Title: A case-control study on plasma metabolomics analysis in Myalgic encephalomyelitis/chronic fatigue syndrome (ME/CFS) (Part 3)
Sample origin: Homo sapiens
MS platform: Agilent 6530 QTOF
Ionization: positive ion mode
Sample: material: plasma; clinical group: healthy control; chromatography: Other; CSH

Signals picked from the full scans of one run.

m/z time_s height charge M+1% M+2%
214.192 159 3.6e3 - - -
173.082 159 2.8e3 - - -
267.256 159 2.8e3 - - -
378.219 159 9.2e3 - - -
338.092 159 3.9e3 - - -
379.230 159 3.6e3 - - -
255.235 160 4.5e3 - - -
136.064 160 3.5e3 - - -
125.099 160 6.9e3 - - -
258.100 160 5.1e3 - - -
128.108 160 2.7e3 - - -
331.283 161 1.1e4 - - -
348.308 161 5.2e3 - - -
200.077 161 4.1e3 - - -
205.188 161 3.5e3 - - -
381.291 161 3.2e3 - - -
122.065 161 1.1e4 - - -
200.074 161 4.8e3 - - -
836.435 161 3.5e3 - - -
434.169 161 2.8e3 - - -
714.468 162 5.9e3 1 54 -
672.525 162 3.7e3 - - -
267.252 162 3.0e3 - - -
628.498 163 6.2e3 1 32 -
255.232 163 5.3e3 - - -
469.413 163 3.0e3 - - -
228.104 163 3.5e3 - - -
453.225 164 4.6e3 - - -
584.472 164 5.6e3 1 47 -
226.211 165 1.0e4 - - -
267.257 165 2.9e3 - - -
414.320 165 1.0e4 1 30 -
125.101 165 8.0e3 - - -
540.445 165 5.9e3 1 41 -
498.414 166 2.9e3 - - -
560.944 166 2.6e3 - - -
154.118 166 2.6e3 - - -
496.419 166 6.4e3 - - -
146.980 167 2.7e3 - - -
400.377 167 1.2e4 - - -
452.392 167 6.9e3 - - -
138.124 167 4.9e3 - - -
391.285 167 4.3e3 - - -
426.198 167 3.9e3 - - -
519.362 167 3.0e3 - - -
350.301 168 1.1e4 - - -
520.368 168 7.3e3 - - -
128.108 168 2.8e3 - - -
162.116 168 2.5e3 - - -
376.340 168 6.1e3 - - -
408.365 168 4.5e3 - - -
214.094 168 2.9e3 - - -
298.273 169 9.9e3 - - -
359.314 169 7.6e3 - - -
520.889 169 3.1e3 - - -
364.337 169 2.6e3 1 37 -
166.097 169 5.4e3 - - -
695.144 169 4.4e3 - - -
924.017 169 2.8e3 - - -
401.341 169 2.8e3 - - -
299.270 169 2.7e3 - - -
464.318 170 1.0e4 1 31 -
339.288 170 5.8e3 - - -
367.267 170 5.3e3 - - -
444.401 170 4.2e3 - - -
458.418 170 3.9e3 - - -
439.131 170 3.2e3 - - -
168.120 170 2.6e3 - - -
172.115 170 6.6e3 - - -
381.290 170 2.8e3 - - -
301.290 170 2.4e3 - - -
166.102 172 5.0e3 - - -
269.244 172 2.6e3 - - -
300.146 172 9.7e3 - - -
408.308 172 9.2e3 - - -
125.100 172 8.5e3 - - -
459.415 172 5.5e3 - - -
538.148 172 4.2e3 - - -
239.147 172 4.0e3 - - -
228.106 172 3.8e3 - - -
519.138 172 3.6e3 - - -
426.202 172 3.5e3 - - -
460.422 172 3.1e3 - - -
128.107 172 2.8e3 - - -
244.190 173 8.2e3 - - -
208.169 173 7.5e3 - - -
537.148 173 5.8e3 - - -
445.386 173 4.8e3 - - -
454.363 173 4.7e3 - - -
200.075 173 4.5e3 - - -
198.183 173 4.1e3 - - -
270.248 173 2.6e3 - - -
350.294 173 7.0e3 - - -
894.477 173 3.9e3 - - -
178.123 174 4.3e3 - - -
283.261 174 4.1e3 - - -
402.343 174 2.7e3 - - -
125.985 174 2.6e3 - - -
378.219 174 2.6e3 - - -
242.119 174 3.7e3 - - -
390.287 174 2.9e3 - - -
440.222 174 2.6e3 - - -
348.309 175 2.5e3 - - -
453.229 175 5.3e3 - - -
387.279 175 4.3e3 - - -
205.187 175 2.7e3 - - -
241.221 176 1.1e4 - - -
446.416 176 3.0e3 - - -
153.134 176 2.6e3 - - -
228.110 177 3.3e3 - - -
916.658 177 4.0e3 - - -
146.154 177 3.8e3 - - -
960.678 177 2.8e3 - - -
501.340 178 1.1e4 1 35 -
560.409 178 1.1e4 1 28 -
574.430 178 8.1e3 1 47 -
441.322 178 6.8e3 1 39 -
381.295 178 4.1e3 - - -
872.627 178 6.9e3 - - -
214.192 178 4.7e3 - - -
239.152 178 3.0e3 - - -
240.227 179 6.3e3 - - -
144.173 179 6.1e3 - - -
198.184 179 2.5e3 - - -
253.238 180 9.1e3 - - -
255.233 180 6.5e3 - - -
208.167 180 4.0e3 - - -
267.254 180 4.0e3 - - -
272.259 180 3.6e3 - - -
784.575 180 5.7e3 1 49 -
459.413 180 5.0e3 - - -
445.387 180 4.9e3 - - -
454.362 180 3.2e3 - - -
126.099 180 2.9e3 - - -
404.372 181 9.8e3 1 32 -
408.308 181 8.2e3 - - -
418.385 181 6.9e3 - - -
447.421 181 5.9e3 - - -
444.381 181 4.5e3 - - -
777.543 181 4.4e3 2 110 -
799.556 181 3.8e3 - - -
606.974 181 3.7e3 - - -
518.887 181 3.6e3 - - -
205.190 181 3.5e3 - - -
136.064 181 3.5e3 - - -
534.901 181 3.3e3 - - -
533.904 181 6.4e3 - - -
952.517 181 4.2e3 1 56 -
756.028 181 4.1e3 - - -
530.905 181 2.8e3 - - -
380.279 182 1.2e4 - - -
389.336 182 1.1e4 - - -
713.596 182 1.1e4 - - -
350.258 182 8.9e3 - - -
719.560 182 7.3e3 - - -
390.347 182 7.2e3 - - -
125.099 182 7.1e3 - - -
369.345 182 7.0e3 - - -
775.159 182 6.4e3 1 55 -
433.403 182 5.1e3 - - -
642.511 182 4.8e3 - - -
484.268 182 4.7e3 - - -
270.021 182 4.1e3 - - -
352.249 182 3.9e3 - - -
702.586 182 3.0e3 - - -
733.516 182 6.9e3 2 88 -
381.290 182 4.9e3 - - -
228.105 182 4.3e3 - - -
162.120 182 3.7e3 - - -
308.208 182 3.0e3 - - -
587.941 182 2.8e3 - - -
146.151 182 2.6e3 - - -
138.906 182 2.5e3 - - -
712.005 183 1.0e4 - - -
598.487 183 6.9e3 - - -
303.307 183 6.7e3 - - -
592.947 183 4.7e3 - - -
239.150 183 3.9e3 - - -
492.397 183 3.8e3 - - -
413.270 183 3.4e3 - - -
560.950 183 3.3e3 - - -
573.928 183 3.1e3 - - -
449.321 183 2.5e3 - - -
554.459 183 7.2e3 1 37 -
544.922 183 4.6e3 - - -
490.398 183 2.4e3 - - -
678.470 184 6.9e3 1 48 21
510.434 184 8.5e3 1 30 -
355.283 184 4.3e3 - - -
226.211 185 1.3e4 - - -
1228.872 185 4.4e3 1 58 -
359.315 185 6.4e3 - - -
1184.843 185 5.4e3 1 62 -
453.228 185 4.3e3 - - -
466.406 186 8.8e3 - - -
367.271 186 8.0e3 - - -
1140.815 186 6.8e3 1 79 29
197.177 186 3.7e3 - - -
474.415 186 2.9e3 - - -
253.239 186 9.4e3 - - -
